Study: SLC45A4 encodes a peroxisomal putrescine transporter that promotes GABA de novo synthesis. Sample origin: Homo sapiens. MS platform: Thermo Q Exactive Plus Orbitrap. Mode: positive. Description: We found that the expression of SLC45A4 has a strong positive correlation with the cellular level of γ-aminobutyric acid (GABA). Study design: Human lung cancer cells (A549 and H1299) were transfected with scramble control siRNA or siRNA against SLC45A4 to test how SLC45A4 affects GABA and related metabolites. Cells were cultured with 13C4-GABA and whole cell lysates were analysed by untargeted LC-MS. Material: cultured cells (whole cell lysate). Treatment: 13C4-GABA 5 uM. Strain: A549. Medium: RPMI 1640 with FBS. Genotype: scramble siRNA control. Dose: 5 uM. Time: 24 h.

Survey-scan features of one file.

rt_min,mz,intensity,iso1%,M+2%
5.64,358.011,5.1e4,-,-
5.64,414.953,3.4e4,-,-
5.64,283.026,3.2e4,-,-
5.64,143.994,1.5e5,-,-
5.64,154.005,1.1e5,-,-
5.64,496.956,7.1e4,-,-
5.64,178.122,7.0e4,-,-
5.65,197.992,6.8e4,-,-
5.65,163.135,5.6e4,-,-
5.65,141.998,5.1e4,-,-
5.65,342.975,3.5e4,-,-
5.65,300.023,3.4e4,-,-
5.65,97.076,3.3e4,-,-
5.66,200.004,1.4e5,-,-
5.66,175.985,3.4e4,-,-
5.67,182.026,1.2e5,-,-
5.67,229.154,6.4e4,-,-
5.67,147.112,7.3e4,-,-
5.69,289.972,3.4e4,-,-
5.70,286.998,1.1e5,-,-
5.70,72.081,1.0e5,-,-
5.70,80.050,3.1e4,-,-
5.71,229.994,9.2e4,-,-
5.71,362.984,8.6e4,-,-
5.72,245.971,1.9e5,-,-
5.72,143.081,4.1e4,-,-
5.72,169.985,1.7e5,-,-
5.72,246.094,1.0e5,-,-
5.72,387.983,6.1e4,-,-
5.74,415.992,4.3e4,-,-
5.74,492.971,3.3e4,-,-
5.74,74.061,8.0e4,-,-
5.74,164.128,4.8e4,-,-
5.74,412.000,4.2e4,-,-
5.75,207.028,5.1e4,-,-
5.75,248.017,4.8e4,-,-
5.75,345.946,3.7e4,-,-
5.75,273.005,3.5e4,-,-
5.75,241.154,8.6e4,-,-
5.75,232.041,5.3e4,-,-
5.75,304.996,5.0e4,-,-
5.76,310.965,1.5e5,-,-
5.76,376.050,9.5e4,-,-
5.76,270.009,7.6e4,-,-
5.76,127.019,5.5e4,-,-
5.76,199.164,5.3e4,-,-
5.76,295.000,3.7e4,-,-
5.77,413.997,2.7e5,-,-
5.77,265.016,1.6e5,-,-
5.77,398.032,1.0e5,-,-
5.77,334.037,5.2e4,-,-
5.77,253.066,4.5e4,-,-
5.77,349.003,3.6e4,-,-
5.77,418.025,3.2e4,-,-
5.77,189.018,1.5e5,-,-
5.77,288.983,1.1e5,-,-
5.77,127.021,1.1e5,-,-
5.77,398.020,8.0e4,-,-
5.77,294.987,5.3e4,-,-
5.77,539.012,4.2e4,-,-
5.77,231.254,3.8e4,-,-
5.77,501.065,3.8e4,-,-
5.77,478.323,3.5e4,-,-
5.77,523.048,3.5e4,-,-
5.77,219.097,3.3e4,-,-
5.77,160.181,3.1e4,-,-
5.78,146.081,4.9e4,-,-
5.78,171.080,4.4e4,-,-
5.78,306.993,3.1e4,-,-
5.78,314.032,1.3e5,-,-
5.78,253.032,5.6e4,-,-
5.78,101.079,4.0e4,-,-
5.79,108.012,8.3e4,-,-
5.79,435.979,6.8e4,-,-
5.79,427.977,5.9e4,-,-
5.80,347.006,8.9e4,-,-
5.80,269.044,8.6e4,-,-
5.80,89.079,6.8e4,-,-
5.80,263.994,3.7e4,-,-
5.80,452.976,3.1e4,-,-
5.80,144.102,3.4e4,-,-
5.80,329.243,3.3e4,-,-
5.81,249.038,7.1e4,-,-
5.81,147.162,3.4e4,-,-
5.81,123.085,3.3e4,-,-
5.82,139.050,7.4e4,-,-
5.82,133.076,3.6e4,-,-
5.83,128.070,3.6e4,-,-
5.84,364.963,4.2e4,-,-
5.86,85.076,7.4e4,-,-
5.86,97.992,5.9e4,-,-
5.86,403.960,5.8e4,-,-
5.86,327.974,4.9e4,-,-
5.87,159.970,6.9e4,-,-
5.87,205.998,5.3e4,-,-
5.87,186.043,1.4e5,-,-
5.87,163.968,1.4e5,-,-
5.87,165.965,6.6e4,-,-
5.87,115.619,4.2e4,-,-
5.88,157.974,1.7e5,-,-
5.88,379.993,7.1e4,-,-
5.88,273.253,3.4e4,-,-
5.88,92.071,7.9e4,-,-
5.88,480.978,4.2e4,-,-
5.89,206.991,2.9e5,-,-
5.89,111.055,3.4e4,-,-
5.89,202.019,3.3e4,-,-
5.90,204.015,1.0e5,-,-
5.90,185.045,1.0e5,-,-
5.90,226.072,7.4e4,-,-
5.90,127.123,4.4e4,-,-
5.90,207.078,4.2e4,-,-
5.90,265.051,3.6e4,-,-
5.90,342.975,3.5e4,-,-
5.90,266.955,3.7e4,-,-
5.90,420.970,3.4e4,-,-
5.91,139.988,9.0e4,-,-
5.91,208.024,3.7e4,-,-
5.91,283.008,3.7e4,-,-
5.91,229.235,3.2e4,-,-
5.91,404.992,3.1e4,-,-
5.91,223.008,5.9e4,-,-
5.91,279.919,4.1e4,-,-
5.91,322.005,3.3e4,-,-
5.92,141.983,4.0e4,-,-
5.92,223.173,3.4e4,-,-
5.92,246.028,3.2e4,-,-
5.92,166.054,2.8e5,-,-
5.92,158.996,2.4e5,-,-
5.92,84.045,8.2e4,-,-
5.92,119.077,7.5e4,-,-
5.92,247.003,7.5e4,-,-
5.92,237.944,4.4e4,-,-
5.92,167.964,4.4e4,-,-
5.92,455.979,4.0e4,-,-
5.92,496.956,3.4e4,-,-
5.93,234.071,1.0e5,-,-
5.93,275.098,6.5e4,-,-
5.93,143.035,3.3e4,-,-
5.93,218.094,3.1e4,-,-
5.94,208.990,1.9e5,-,-
5.94,262.981,1.9e5,-,-
5.94,120.056,3.7e4,-,-
5.94,213.969,3.5e4,-,-
5.94,283.992,3.5e4,-,-
5.94,352.305,3.3e4,-,-
5.94,115.123,2.9e5,-,-
5.94,227.069,9.8e4,-,-
5.94,155.154,3.3e4,-,-
5.94,223.041,3.2e4,-,-
5.95,230.186,5.3e4,-,-
5.95,260.044,1.7e5,-,-
5.95,258.169,3.9e4,-,-
5.95,202.026,3.6e4,-,-
5.95,167.106,3.4e4,-,-
5.96,242.052,2.0e5,-,-
5.96,137.101,1.9e5,-,-
5.96,90.099,1.4e5,-,-
5.96,176.996,9.2e4,-,-
5.96,214.987,7.7e4,-,-
5.96,103.087,3.3e4,-,-
5.96,277.046,3.1e4,-,-
5.96,132.079,2.9e5,-,-
5.96,202.994,1.3e5,-,-
5.96,118.093,7.2e4,-,-
5.96,198.061,6.6e4,-,-
5.96,285.087,3.9e4,-,-
5.96,83.050,3.2e4,-,-
5.96,316.226,3.1e4,-,-
5.97,219.017,7.9e4,-,-
5.97,161.110,6.6e4,-,-
5.97,222.112,5.2e4,-,-
5.97,282.100,5.7e4,-,-
5.97,166.107,3.5e4,-,-
5.98,222.079,2.4e5,-,-
5.98,357.095,7.6e4,-,-
5.98,170.117,6.4e4,-,-
5.98,208.075,5.5e4,-,-
5.98,166.135,5.1e4,-,-
5.98,201.002,5.0e4,-,-
5.98,94.071,3.9e4,-,-
5.98,207.992,3.7e4,-,-
5.99,214.038,2.5e5,-,-
5.99,117.068,8.9e4,-,-
5.99,158.972,8.8e4,-,-
5.99,157.133,4.1e4,-,-
5.99,139.123,8.6e4,-,-
5.99,239.087,8.5e4,-,-
5.99,247.128,7.6e4,-,-
5.99,271.199,4.9e4,-,-
5.99,193.150,3.7e4,-,-
5.99,98.060,3.2e4,-,-
6.00,164.141,1.1e5,-,-
6.00,118.075,1.1e5,-,-
6.00,167.142,4.2e4,-,-
6.00,263.105,1.8e5,-,-
6.00,115.087,7.5e4,-,-
6.00,476.284,6.2e4,-,-
6.00,274.059,5.1e4,-,-
6.00,131.082,4.7e4,-,-
